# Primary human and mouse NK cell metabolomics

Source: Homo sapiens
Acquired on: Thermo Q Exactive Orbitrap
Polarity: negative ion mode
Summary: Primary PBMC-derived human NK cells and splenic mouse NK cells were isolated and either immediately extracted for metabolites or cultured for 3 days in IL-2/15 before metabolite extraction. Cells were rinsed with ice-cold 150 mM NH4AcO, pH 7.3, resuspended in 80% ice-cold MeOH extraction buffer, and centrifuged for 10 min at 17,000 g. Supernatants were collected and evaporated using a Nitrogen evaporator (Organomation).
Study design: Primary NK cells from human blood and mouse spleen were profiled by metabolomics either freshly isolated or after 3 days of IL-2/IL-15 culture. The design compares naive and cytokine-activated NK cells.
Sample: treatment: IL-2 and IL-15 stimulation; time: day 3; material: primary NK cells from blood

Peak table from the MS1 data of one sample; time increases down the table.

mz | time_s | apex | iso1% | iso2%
166.046 | 871 | 1.2e4 | - | -
191.954 | 871 | 7.7e3 | - | -
194.081 | 871 | 7.4e3 | - | -
290.901 | 871 | 6.3e3 | - | -
180.956 | 874 | 1.4e5 | 13 | 17
189.957 | 874 | 4.2e4 | - | -
120.995 | 874 | 2.9e4 | - | -
229.949 | 874 | 2.0e4 | - | -
290.028 | 874 | 1.8e4 | - | -
216.933 | 874 | 1.6e4 | - | -
234.943 | 874 | 1.6e4 | - | -
166.047 | 874 | 1.2e4 | - | -
412.846 | 874 | 1.2e4 | - | -
196.934 | 874 | 1.2e4 | - | -
100.971 | 874 | 1.2e4 | - | -
156.919 | 874 | 1.0e4 | - | -
222.913 | 878 | 1.3e5 | - | -
206.936 | 878 | 3.2e4 | - | -
158.933 | 878 | 1.8e4 | - | -
114.950 | 878 | 1.7e4 | - | -
342.870 | 878 | 1.0e4 | - | -
410.822 | 878 | 9.4e3 | - | -
501.942 | 878 | 8.5e3 | - | -
274.924 | 878 | 7.7e3 | - | -
246.928 | 881 | 1.8e5 | 15 | 13
328.877 | 881 | 9.0e4 | - | -
262.906 | 881 | 8.6e4 | - | -
224.914 | 881 | 5.0e4 | - | -
271.907 | 881 | 2.4e4 | - | -
244.873 | 881 | 2.1e4 | - | -
288.885 | 881 | 2.1e4 | - | -
321.010 | 881 | 2.0e4 | - | -
337.877 | 881 | 2.0e4 | - | -
224.905 | 881 | 1.9e4 | - | -
220.917 | 881 | 1.8e4 | - | -
198.935 | 881 | 1.7e4 | - | -
382.863 | 881 | 1.5e4 | - | -
178.932 | 881 | 1.3e4 | - | -
448.835 | 881 | 1.2e4 | - | -
264.897 | 881 | 1.1e4 | - | -
450.815 | 881 | 1.1e4 | - | -
224.946 | 881 | 9.8e3 | - | -
368.868 | 881 | 9.4e3 | - | -
247.910 | 881 | 8.8e3 | - | -
312.900 | 884 | 1.1e5 | - | -
312.010 | 884 | 8.2e4 | - | -
377.981 | 884 | 6.5e4 | - | -
378.871 | 884 | 4.3e4 | - | -
176.894 | 884 | 3.9e4 | - | -
264.907 | 884 | 2.9e4 | - | -
146.964 | 884 | 2.6e4 | - | -
160.891 | 884 | 2.2e4 | - | -
353.874 | 884 | 2.0e4 | - | -
300.892 | 884 | 1.8e4 | - | -
370.859 | 884 | 1.4e4 | - | -
330.868 | 884 | 1.4e4 | - | -
284.866 | 884 | 1.2e4 | - | -
361.002 | 884 | 9.7e3 | - | -
230.985 | 884 | 8.8e3 | - | -
394.848 | 888 | 7.3e4 | - | -
196.902 | 888 | 7.3e4 | - | -
361.893 | 888 | 3.3e4 | - | -
370.870 | 888 | 3.3e4 | - | -
377.869 | 888 | 2.1e4 | - | -
192.910 | 891 | 9.2e4 | - | -
352.892 | 891 | 6.8e4 | - | -
417.973 | 891 | 5.1e4 | - | -
500.812 | 891 | 4.4e4 | - | -
295.921 | 891 | 4.1e4 | - | -
483.944 | 891 | 3.9e4 | - | -
523.936 | 891 | 3.3e4 | - | -
458.856 | 891 | 3.2e4 | - | -
459.838 | 891 | 1.5e4 | - | -
333.878 | 891 | 1.3e4 | - | -
235.132 | 891 | 1.0e4 | - | -
118.925 | 894 | 7.1e4 | - | -
196.908 | 894 | 2.4e4 | - | -
540.801 | 894 | 1.9e4 | - | -
166.060 | 894 | 1.7e4 | - | -
439.842 | 894 | 1.5e4 | - | -
161.892 | 894 | 1.5e4 | - | -
618.783 | 894 | 1.4e4 | - | -
365.882 | 894 | 1.1e4 | - | -
127.013 | 894 | 1.1e4 | - | -
209.089 | 894 | 9.4e3 | - | -
434.840 | 898 | 5.9e4 | - | -
524.827 | 898 | 5.3e4 | - | -
143.914 | 898 | 4.7e4 | - | -
436.843 | 898 | 3.3e4 | - | -
630.792 | 898 | 2.6e4 | - | -
359.868 | 898 | 1.6e4 | - | -
313.900 | 898 | 1.4e4 | - | -
261.130 | 898 | 1.4e4 | - | -
293.897 | 898 | 1.4e4 | - | -
401.884 | 898 | 1.3e4 | - | -
488.825 | 898 | 1.0e4 | - | -
199.132 | 898 | 9.4e3 | - | -
114.932 | 901 | 1.4e5 | - | -
99.924 | 901 | 8.5e4 | - | -
470.834 | 901 | 3.0e4 | - | -
